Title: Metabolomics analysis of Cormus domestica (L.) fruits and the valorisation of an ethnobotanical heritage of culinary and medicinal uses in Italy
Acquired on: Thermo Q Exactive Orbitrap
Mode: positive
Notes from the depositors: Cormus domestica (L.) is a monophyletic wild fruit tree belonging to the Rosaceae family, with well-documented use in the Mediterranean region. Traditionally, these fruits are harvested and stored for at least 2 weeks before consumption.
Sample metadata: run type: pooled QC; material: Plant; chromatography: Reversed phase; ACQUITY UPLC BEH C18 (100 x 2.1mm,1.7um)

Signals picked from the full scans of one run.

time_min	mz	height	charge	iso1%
6.37	239.1638	1.0e6	-	-
6.39	143.0336	1.1e6	-	-
6.39	325.1618	1.3e6	1	16
6.39	337.1617	1.2e6	-	-
6.41	209.0779	1.9e6	-	-
6.42	209.1143	3.5e6	1	11
6.42	281.1357	2.0e6	1	15
6.42	213.1455	1.6e6	-	-
6.42	487.2143	1.5e6	1	26
6.42	433.2038	1.5e6	1	20
6.42	207.0987	1.1e6	-	-
6.42	244.2268	1.1e6	-	-
6.43	123.1166	4.5e6	1	9
6.43	369.1879	1.7e6	-	-
6.43	329.2430	1.6e6	1	18
6.45	339.1411	2.5e6	1	16
6.45	397.1829	1.1e6	-	-
6.45	334.2220	1.0e6	-	-
6.45	293.1357	3.2e6	1	14
6.45	323.1462	3.1e6	1	17
6.45	249.1457	1.3e6	-	-
6.46	385.1829	1.1e6	-	-
6.46	301.1620	4.4e6	1	16
6.46	211.0936	2.6e6	1	10
6.46	609.2301	1.8e6	1	31
6.46	453.1726	1.5e6	1	20
6.46	297.1673	1.1e6	-	-
6.47	123.0803	9.4e6	1	8
6.47	399.1985	5.2e6	1	25
6.47	215.1639	2.2e6	-	-
6.47	181.1221	2.1e6	1	12
6.47	203.1275	1.1e6	-	-
6.47	529.8814	9.0e6	2	59
6.47	346.2628	1.0e6	3	59
6.48	540.8723	3.1e6	2	61
6.48	518.8904	8.1e6	2	61
6.48	227.1275	5.0e6	1	15
6.48	441.1727	2.0e6	1	23
6.48	436.2173	1.2e6	-	-
6.49	417.1727	6.6e6	1	19
6.49	395.1909	3.4e6	1	21
6.49	249.1095	2.6e6	-	-
6.49	139.1115	2.0e6	-	-
6.49	377.1803	1.8e6	-	-
6.49	412.2172	1.6e6	-	-
6.49	197.1142	1.2e6	-	-
6.49	359.1696	1.1e6	-	-
6.49	453.3431	8.9e6	2	57
6.49	464.3341	6.0e6	2	55
6.49	153.1272	4.4e6	1	12
6.51	327.1411	1.7e6	1	15
6.51	283.1877	1.2e6	-	-
6.52	403.2298	1.1e6	-	-
6.53	134.0352	1.2e6	-	-
6.53	134.9962	5.8e6	-	-
6.53	173.9847	1.8e6	-	-
6.54	129.0520	3.7e6	-	-
6.54	401.2141	1.5e6	1	18
6.55	159.0802	2.3e6	-	-
6.55	127.9791	1.1e6	-	-
6.55	346.2220	1.5e6	-	-
6.55	330.2271	1.2e6	-	-
6.55	297.1959	1.1e6	-	-
6.56	302.1960	1.3e6	-	-
6.56	323.1462	7.0e6	1	17
6.56	318.1908	1.7e6	-	-
6.56	381.1879	1.6e6	1	20
6.56	140.0680	1.2e6	-	-
6.57	295.1513	4.4e6	1	17
6.57	576.4089	3.7e6	1	31
6.57	241.2033	2.9e6	2	32
6.57	213.1455	2.5e6	-	-
6.57	307.1512	2.2e6	1	16
6.57	355.1723	1.5e6	-	-
6.57	267.1587	1.1e6	-	-
6.57	554.4272	1.0e6	-	-
6.57	263.1163	9.1e6	1	10
6.57	247.0624	3.9e6	1	9
6.57	259.0523	3.5e6	1	11
6.57	247.1387	2.6e6	-	-
6.57	278.0808	2.6e6	-	-
6.57	215.1125	2.0e6	-	-
6.57	90.9765	1.6e6	-	-
6.57	277.7172	1.1e6	2	36
6.58	377.2207	9.8e6	1	19
6.58	254.0570	2.7e6	-	-
6.58	239.1764	2.4e6	2	21
6.58	361.2429	2.3e6	1	25
6.58	346.1795	2.2e6	1	16
6.58	401.1870	2.1e6	-	-
6.58	393.1927	1.5e6	-	-
6.58	293.2684	1.3e6	-	-
6.58	256.0547	1.1e6	-	-
6.58	403.1830	1.1e6	1	27
6.58	395.1932	1.1e6	-	-
6.59	249.1007	3.4e6	-	-
6.59	147.1377	1.7e6	-	-
6.59	83.0853	1.6e6	-	-
6.59	201.1482	1.0e6	-	-
6.60	423.7600	7.7e6	2	49
6.60	449.7676	2.3e6	-	-
6.60	811.5692	2.1e6	2	108
6.60	453.2783	1.2e6	-	-
6.60	428.7562	7.1e6	2	58
6.60	424.7611	5.6e6	2	47
6.60	423.2557	3.2e6	-	-
6.60	90.5059	3.2e6	-	-
6.60	99.1990	3.0e6	-	-
6.60	90.5076	3.0e6	-	-
6.60	88.0635	2.4e6	-	-
6.60	427.2573	2.4e6	-	-
6.60	430.2560	2.4e6	-	-
6.60	431.7826	1.8e6	2	33
6.60	90.6191	1.4e6	-	-
6.60	90.6173	1.4e6	-	-
6.60	99.3244	1.2e6	-	-
6.61	809.6215	4.5e6	1	48
6.61	830.5504	2.4e6	1	60
6.61	88.0652	2.3e6	-	-
6.61	439.2691	2.0e6	2	63
6.61	387.7969	1.3e6	2	74
6.61	114.0912	1.2e6	-	-
6.61	88.1766	1.1e6	-	-
6.61	436.2170	6.6e6	1	23
6.61	419.3294	2.1e6	2	58
6.61	419.1895	1.4e6	-	-
6.61	426.7707	1.2e6	2	39
6.62	153.1271	9.7e6	1	12
6.62	441.1725	8.7e6	1	21
6.62	429.7554	4.3e6	-	-
6.62	430.3214	1.7e6	-	-
6.62	450.2707	1.2e6	-	-
6.63	452.7760	2.6e6	-	-
6.63	141.1271	1.2e6	-	-
6.63	383.9569	1.5e6	3	87
6.63	143.0335	1.0e6	-	-
6.64	575.4323	4.0e6	2	71
6.64	837.6523	2.6e6	1	41
6.64	381.2483	1.1e6	-	-
6.64	209.1533	3.9e6	1	12
6.64	231.1352	1.9e6	1	19
6.64	191.1428	1.7e6	-	-
6.64	403.2296	1.1e6	-	-
6.65	299.1099	2.8e6	1	15
6.65	353.1450	2.0e6	1	29
6.65	586.4232	1.3e6	2	60
6.65	277.1281	1.0e6	-	-
6.66	301.1621	5.4e6	1	15
6.66	509.8850	5.3e6	2	56
6.66	520.8760	4.2e6	2	66
6.66	355.1723	1.9e6	1	20
6.66	165.0909	1.0e6	-	-
6.67	162.9913	1.7e6	-	-
6.67	269.1356	1.7e6	-	-
6.67	295.1877	1.5e6	-	-
6.67	207.1351	3.8e6	1	13
6.67	253.1406	3.1e6	1	12
6.67	167.1428	2.0e6	-	-
6.67	213.1483	1.6e6	-	-
6.67	211.0935	1.0e6	-	-
6.68	185.1533	2.1e6	-	-
6.68	237.1093	1.1e6	-	-
6.68	263.1251	1.0e6	-	-
6.69	85.0282	3.0e6	-	-
6.72	293.1356	2.7e6	1	16
6.72	368.1911	3.8e6	-	-
6.72	339.1410	1.4e6	-	-
6.72	318.1908	1.1e6	-	-
6.73	373.1465	5.7e6	1	15
6.73	323.1462	2.9e6	1	16
6.73	331.2087	1.8e6	-	-
6.73	231.0497	1.7e6	-	-
6.73	325.1618	1.3e6	-	-
6.73	197.1142	1.4e6	-	-
6.73	157.1221	1.2e6	-	-
6.74	301.1620	1.9e6	1	12
6.74	327.1411	6.0e6	1	15
6.74	279.1565	2.4e6	1	17
6.74	350.2169	1.2e6	-	-
6.75	351.1774	1.1e6	-	-
6.76	129.0520	3.9e6	-	-
6.77	311.1462	2.2e6	1	17
6.77	631.9745	2.0e6	2	66
6.77	642.9653	1.4e6	2	86
6.77	653.9563	1.2e6	2	76
6.77	337.1618	1.0e6	-	-
6.77	421.6519	1.0e6	3	79
6.78	207.1352	7.3e6	1	11
6.78	436.3064	1.1e6	3	68
6.78	167.1428	3.3e6	1	11
6.78	185.1534	3.2e6	1	11
6.79	173.9847	1.9e6	-	-
6.79	381.1879	1.5e6	1	21
6.80	367.1360	2.8e6	1	17
6.80	239.1617	2.1e6	1	12
6.80	392.6083	1.1e6	3	65
6.80	195.0988	4.3e6	1	10
6.80	155.1064	4.1e6	1	10
6.80	277.1408	3.7e6	1	15
6.80	566.4272	3.1e6	2	66
6.80	577.4181	2.9e6	2	64
6.80	369.1878	2.0e6	1	20
6.80	453.2090	1.6e6	1	21
6.80	137.0959	1.6e6	-	-
6.80	385.2810	1.1e6	3	76
6.80	236.1674	1.1e6	-	-
6.81	377.9538	1.2e6	3	80
6.81	295.1515	4.7e6	1	17
6.81	255.1588	1.6e6	-	-
6.82	334.2591	1.7e6	2	45
6.83	320.2582	1.9e6	1	24
6.83	79.0752	1.8e6	-	-
6.83	950.7364	1.7e6	1	52
6.84	485.2987	3.5e6	2	67
6.84	509.3191	2.9e6	2	62
6.84	495.8124	1.2e6	2	65
6.84	453.8717	1.1e6	-	-
6.84	484.2995	5.7e6	2	62
6.84	480.3023	3.9e6	2	50
6.84	481.3031	2.9e6	2	48
6.84	486.2978	2.7e6	2	38
6.84	506.3105	1.9e6	2	62
6.84	922.7056	1.8e6	1	56
6.84	103.0704	1.3e6	-	-
6.84	113.3345	1.3e6	-	-
6.84	103.0726	1.2e6	-	-
6.85	475.8718	2.3e6	2	57
6.85	486.8631	2.0e6	2	62
6.85	479.7995	1.6e6	-	-
6.85	332.2582	1.9e6	1	26
6.85	483.7985	1.3e6	-	-
6.85	281.1358	1.1e6	-	-
6.85	483.3118	1.0e6	-	-
6.87	327.1412	1.4e6	-	-
6.87	323.1462	1.2e6	-	-
6.88	221.1143	1.0e6	-	-
6.90	193.1196	4.6e6	1	11
6.90	153.1272	3.3e6	1	12
6.91	223.1689	1.2e6	-	-
6.91	263.1615	1.4e6	-	-
6.93	633.9601	1.1e6	2	83
6.93	622.9691	1.4e6	2	73
6.93	157.1221	1.2e6	-	-
6.93	430.3031	1.2e6	3	79
6.93	422.9756	1.2e6	3	76
6.94	225.1093	4.3e6	1	11
6.94	171.1377	1.4e6	-	-
6.94	415.6484	1.2e6	3	89
6.95	181.1221	3.1e6	1	11
6.95	277.1408	2.4e6	1	14
6.95	239.1614	1.7e6	-	-
6.95	313.1618	1.7e6	1	15
6.95	203.1038	1.4e6	-	-
6.95	241.1769	1.8e6	-	-
6.95	237.1482	1.5e6	-	-
6.96	173.9847	1.9e6	-	-
6.96	140.0680	1.0e6	-	-
6.97	325.1619	1.3e6	-	-
6.97	169.1223	1.1e6	-	-
6.98	311.1462	6.2e6	1	14
6.98	309.1670	1.7e6	1	16
6.98	369.1880	1.9e6	1	19
6.98	297.1671	1.5e6	-	-
6.98	334.2220	1.4e6	-	-
7.00	453.2090	2.6e6	1	22
7.00	279.1564	2.2e6	1	18
7.00	265.1771	1.3e6	-	-
7.00	355.1724	1.1e6	-	-
7.02	261.2058	2.3e6	1	17
7.02	543.4052	1.6e6	2	57
7.03	528.8588	2.7e6	2	71
7.03	74.0599	1.3e6	-	-
7.03	1040.7448	6.8e6	1	63
7.04	289.0956	2.8e6	1	15
7.04	265.0228	1.3e6	-	-
7.04	453.3430	1.0e6	3	62
7.04	243.0990	2.3e6	-	-
7.04	145.1221	1.2e6	-	-
7.05	233.0910	1.4e6	-	-
7.05	234.1695	1.2e6	-	-
7.06	149.0024	1.4e6	-	-
7.06	98.9840	1.6e6	-	-
7.07	241.1770	3.3e6	1	12
7.07	143.1065	1.1e6	-	-
7.07	211.1090	1.1e6	-	-
7.08	283.1877	9.7e6	1	15
7.08	225.1845	1.2e6	-	-
7.09	177.0881	1.4e6	-	-
7.09	425.2141	1.1e6	1	23
7.10	311.1462	2.6e6	1	16
7.12	211.1298	1.3e6	-	-
7.12	369.1879	2.0e6	1	21
7.12	313.1618	1.8e6	1	16
7.14	223.1299	1.7e6	-	-
7.14	263.1614	1.2e6	-	-
7.14	427.2298	2.3e6	1	24
7.14	265.1407	2.1e6	1	18
7.15	214.0893	4.0e6	1	11
7.15	236.0712	2.9e6	1	10
7.16	265.1771	3.8e6	1	15
7.16	241.1769	1.7e6	-	-
7.17	249.1480	1.0e6	-	-
7.18	271.1301	1.1e6	-	-
7.19	283.1878	2.0e6	1	14
7.19	244.2056	4.2e6	1	18
7.19	383.2035	2.7e6	1	22
7.20	588.4088	1.6e6	2	55
7.20	279.1564	6.2e6	1	16
7.20	123.0802	4.8e6	1	9
7.20	239.1639	3.4e6	1	14
7.20	277.1407	3.0e6	1	16
7.21	121.1010	1.2e6	-	-
7.22	439.2297	1.5e6	-	-
7.22	311.1827	1.2e6	-	-
7.22	185.1171	1.0e6	-	-
7.23	217.1431	5.4e6	1	12
7.23	203.1275	3.4e6	1	14
7.23	353.1931	1.5e6	1	18
7.26	401.2141	5.1e6	1	19
7.27	265.1044	5.4e6	1	13
7.27	113.0595	2.5e6	-	-
7.27	271.1901	1.4e6	-	-
7.28	209.1506	1.9e6	-	-
7.28	307.1513	2.1e6	1	16
7.28	285.1693	1.0e6	-	-
7.29	261.1458	2.3e6	1	15
7.30	334.2736	3.8e6	1	27
7.30	144.1381	3.2e6	1	9
7.30	209.1144	2.8e6	1	11
7.30	187.1326	1.9e6	-	-
7.32	241.1406	3.8e6	1	15
7.33	239.1618	3.8e6	1	13
7.33	199.1690	1.3e6	-	-
7.33	385.1828	2.0e6	1	17
7.34	293.1720	4.2e6	1	16
7.34	277.1408	1.7e6	-	-
7.35	265.1044	4.2e6	1	13
7.35	230.1748	1.1e6	-	-
7.35	252.1567	1.1e6	-	-
7.36	644.9510	2.2e6	2	67
7.36	633.9601	1.1e6	2	71
7.36	443.2248	1.1e6	-	-
7.37	320.2945	9.2e6	1	23
7.37	337.1981	1.2e6	-	-
7.37	173.0959	1.0e6	-	-
7.38	195.0778	2.3e6	1	17
7.38	239.1249	1.5e6	-	-
7.40	381.1879	1.6e6	1	19
7.41	265.1771	5.0e6	1	14
7.43	389.2504	1.4e6	1	19
7.44	192.1380	1.8e6	-	-
7.44	236.2217	1.5e6	-	-
7.45	191.1639	6.9e6	1	11
7.45	353.1931	1.9e6	1	19
7.45	115.1116	1.2e6	-	-
7.45	179.1037	1.9e6	-	-
7.45	157.1221	1.2e6	-	-
7.46	251.1250	3.8e6	1	13
7.46	139.1115	2.0e6	-	-
7.47	246.1697	1.0e6	-	-
7.48	293.1356	1.6e6	-	-
7.48	429.2456	1.0e6	-	-
7.49	295.1513	2.0e6	1	16
7.49	245.0781	1.0e6	-	-
7.50	701.4929	2.9e6	2	75
7.50	255.1564	1.8e6	1	14
7.50	281.1357	1.5e6	-	-
7.50	679.5112	1.2e6	2	92
7.50	365.1930	1.2e6	1	24
7.51	690.5020	1.2e6	2	77
7.51	253.1795	1.3e6	-	-
7.51	275.1614	1.1e6	-	-
7.52	237.1456	2.4e6	1	13
7.52	221.1507	1.1e6	-	-
7.53	320.2945	8.5e6	1	21
7.54	369.1879	5.2e6	1	20
7.54	241.1405	2.0e6	1	13
7.55	265.1771	3.3e6	1	16
7.56	263.1615	2.3e6	1	16
7.56	385.2193	1.9e6	1	20
7.56	199.1299	1.6e6	-	-
7.57	268.1540	1.6e6	-	-
7.57	163.0387	3.9e6	1	11
7.57	181.0493	3.7e6	1	10
7.59	281.1721	4.2e6	1	14
7.59	736.5548	1.2e6	-	-
7.59	265.1407	1.7e6	-	-
7.60	141.1271	1.0e6	-	-
7.60	747.0441	1.4e6	2	79
7.60	173.1646	1.3e6	-	-
7.60	736.0532	1.3e6	1	44
7.61	758.0350	2.9e6	2	83
7.61	335.1824	1.3e6	1	19
7.62	172.1693	1.3e6	-	-
7.63	261.1458	1.0e6	-	-
7.64	395.1672	2.0e6	1	17
7.66	239.1249	2.0e6	-	-
7.66	293.1356	1.1e6	-	-
7.66	228.2319	1.0e6	-	-
7.66	320.2944	9.9e6	1	22
